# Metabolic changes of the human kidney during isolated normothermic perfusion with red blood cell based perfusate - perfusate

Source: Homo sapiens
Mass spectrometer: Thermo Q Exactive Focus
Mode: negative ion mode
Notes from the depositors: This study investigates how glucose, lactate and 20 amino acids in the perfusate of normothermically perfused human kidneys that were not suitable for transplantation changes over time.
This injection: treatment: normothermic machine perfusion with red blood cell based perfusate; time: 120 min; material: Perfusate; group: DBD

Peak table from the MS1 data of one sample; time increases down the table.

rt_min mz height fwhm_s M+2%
1.49 349.352 1.7e5 2 -
1.49 138.019 1.1e5 24 -
1.49 387.097 1.1e5 5 -
1.49 377.003 9.4e4 3 -
1.49 250.145 8.5e4 23 -
1.49 239.201 8.4e4 3 -
1.49 358.992 7.5e4 3 -
1.49 270.399 6.7e4 2 -
1.49 155.071 6.6e4 8 -
1.49 137.024 6.0e4 6 -
1.50 251.352 2.8e5 2 -
1.50 536.626 2.6e5 2 -
1.50 508.742 2.5e5 2 -
1.50 213.186 2.3e5 2 -
1.50 225.185 2.0e5 2 -
1.50 538.642 1.8e5 2 -
1.50 249.186 1.7e5 2 -
1.50 420.418 1.4e5 2 -
1.50 299.369 1.3e5 2 -
1.50 509.604 1.3e5 2 -
1.50 312.378 1.1e5 2 -
1.50 541.456 1.0e5 2 -
1.50 182.009 7.8e4 16 -
1.50 194.046 6.8e4 13 -
1.50 287.222 6.4e4 1 -
1.50 338.999 5.9e4 9 -
1.50 593.478 2.8e5 2 -
1.50 299.258 2.7e5 2 -
1.50 416.156 2.7e5 2 -
1.50 467.374 2.6e5 2 -
1.50 271.227 2.6e5 2 -
1.50 191.082 2.6e5 3 -
1.50 238.343 2.5e5 2 -
1.50 269.212 2.4e5 2 -
1.50 248.080 2.2e5 2 -
1.50 249.113 2.0e5 2 -
1.50 539.431 1.8e5 2 -
1.50 447.133 1.7e5 2 -
1.50 241.118 1.6e5 5 -
1.50 445.332 1.6e5 2 -
1.50 537.415 1.5e5 2 -
1.50 447.347 1.4e5 2 -
1.50 309.172 1.4e5 7 -
1.50 226.006 1.4e5 5 -
1.50 311.222 1.4e5 2 -
1.50 465.359 1.3e5 2 -
1.50 143.071 1.3e5 3 -
1.50 222.315 1.3e5 2 -
1.50 287.081 1.2e5 15 -
1.50 302.984 1.2e5 2 -
1.50 495.405 1.2e5 2 -
1.50 169.123 1.1e5 2 -
1.50 221.154 1.1e5 2 -
1.50 236.105 1.1e5 2 -
1.50 169.087 1.1e5 5 -
1.50 449.363 1.1e5 2 -
1.50 300.054 1.0e5 4 -
1.50 519.405 1.0e5 1 -
1.50 493.389 9.8e4 1 -
1.50 328.133 9.5e4 1 -
1.50 317.113 9.5e4 2 -
1.50 463.342 9.4e4 1 -
1.50 185.118 9.2e4 2 -
1.50 332.083 9.0e4 23 -
1.50 244.137 8.9e4 2 -
1.50 575.468 8.6e4 2 -
1.50 213.149 8.6e4 2 -
1.50 295.227 8.3e4 3 -
1.50 453.176 8.2e4 2 -
1.50 425.363 8.1e4 2 -
1.50 511.400 7.9e4 1 -
1.50 221.082 7.8e4 2 -
1.50 591.461 7.7e4 2 -
1.50 183.139 7.4e4 2 -
1.50 299.222 6.9e4 1 -
1.50 197.154 6.5e4 2 -
1.50 167.107 6.4e4 2 -
1.50 185.081 6.4e4 8 -
1.50 491.374 6.2e4 1 -
1.50 517.389 6.1e4 2 -
1.50 74.033 5.7e4 79 -
1.50 173.118 5.4e4 6 -
1.50 516.156 4.7e4 4 -
1.50 397.332 4.6e4 3 -
1.50 187.097 4.5e4 5 -
1.51 288.074 1.4e5 11 -
1.51 187.134 1.1e5 3 -
1.51 208.061 6.0e4 3 -
1.51 133.991 5.7e4 5 -
1.51 85.029 7.0e4 24 -
1.51 159.894 6.1e4 2 -
1.51 160.892 5.4e4 3 -
1.51 156.894 5.2e4 2 -
1.51 183.102 5.1e4 4 -
1.52 99.006 1.4e5 16 -
1.52 96.976 6.9e4 10 -
1.52 146.908 4.8e4 11 -
1.52 123.022 4.1e4 10 -
1.52 154.947 3.4e4 16 -
1.52 161.894 3.4e4 5 -
1.52 100.985 3.1e4 10 -
1.53 122.033 9.8e4 19 -
1.53 308.060 7.8e4 16 -
1.53 167.057 5.5e4 16 -
1.53 98.972 4.0e4 9 -
1.53 75.009 1.1e5 9 -
1.53 370.060 8.4e4 18 -
1.53 168.050 4.4e4 15 -
1.53 113.097 3.2e4 4 -
1.54 167.020 2.5e5 10 -
1.54 239.066 1.3e5 6 -
1.54 227.041 9.3e4 17 -
1.54 123.988 7.0e4 19 -
1.54 331.162 5.3e4 8 -
1.54 364.055 5.1e4 16 -
1.54 167.983 3.8e4 14 -
1.54 218.082 3.3e4 6 -
1.55 183.015 7.4e4 5 -
1.55 268.166 4.9e4 4 -
1.55 306.013 4.4e4 10 -
1.55 123.012 4.4e4 13 -
1.55 124.040 3.4e4 19 -
1.56 166.983 2.9e5 87 -
1.56 159.056 6.0e4 9 -
1.56 164.056 4.0e4 16 -
1.57 224.803 4.2e4 14 -
1.57 169.017 2.7e5 28 -
1.57 113.022 1.3e5 14 -
1.57 173.009 5.0e4 10 -
1.57 169.025 4.1e4 15 -
1.57 142.996 3.8e4 15 -
1.57 392.042 3.2e4 14 -
1.58 133.050 2.8e5 17 -
1.58 155.874 2.8e5 16 -
1.58 234.975 2.5e5 19 -
1.58 103.040 1.7e5 19 -
1.58 157.872 1.4e5 15 -
1.58 368.081 1.3e5 16 -
1.58 137.035 1.1e5 18 -
1.58 247.990 1.0e5 14 -
1.58 125.900 1.0e5 12 -
1.58 428.102 6.7e4 15 -
1.58 83.025 6.3e4 12 -
1.58 235.953 5.3e4 12 -
1.58 214.047 4.5e4 9 -
1.58 159.869 4.5e4 13 -
1.58 232.979 4.4e4 15 -
1.59 123.902 2.4e5 18 -
1.59 123.027 4.1e4 14 -
1.59 127.897 3.8e4 11 -
1.59 145.098 3.6e4 12 -
1.59 114.019 3.6e4 15 -
1.60 186.077 7.5e4 23 -
1.60 304.078 5.8e4 12 -
1.60 254.961 3.6e4 15 -
1.60 183.004 3.3e4 15 -
1.61 143.021 6.4e4 20 -
1.61 143.915 3.4e4 14 -
1.61 343.284 3.1e4 5 -
1.61 236.971 9.6e4 19 -
1.61 147.946 5.5e4 14 -
1.61 162.982 4.8e4 27 -
1.61 180.999 4.6e4 15 -
1.61 131.060 3.1e4 8 -
1.61 199.823 3.0e4 8 -
1.62 156.991 2.4e5 23 -
1.62 176.817 2.2e5 13 -
1.62 180.813 1.5e5 15 -
1.63 101.024 1.2e5 22 -
1.63 121.039 1.1e5 27 -
1.63 222.764 5.2e4 8 -
1.63 229.062 5.0e4 4 -
1.63 224.763 4.6e4 8 -
1.63 211.058 4.5e4 17 -
1.63 113.097 3.8e4 8 -
1.63 119.000 3.4e4 24 -
1.63 349.098 3.3e4 12 -
1.63 186.973 3.2e4 15 -
1.63 142.917 8.1e4 16 -
1.63 140.919 7.9e4 13 -
1.63 185.045 7.4e4 17 -
1.63 164.035 7.2e4 11 -
1.63 355.166 4.9e4 4 -
1.63 117.019 4.5e4 16 -
1.63 201.821 4.2e4 9 -
1.63 169.849 3.7e4 12 -
1.63 216.078 3.2e4 10 -
1.63 167.851 3.0e4 12 -
1.64 127.040 4.3e4 18 -
1.64 300.093 3.4e4 17 -
1.65 242.176 8.8e4 8 -
1.65 119.069 3.3e4 16 -
1.66 130.087 8.7e4 98 -
1.66 223.020 5.6e4 16 -
1.66 222.052 3.4e4 8 -
1.66 262.005 3.0e4 10 -
1.66 168.999 3.4e4 8 -
1.67 235.973 9.7e4 17 -
1.68 135.047 5.9e4 18 -
1.68 181.009 6.6e4 15 -
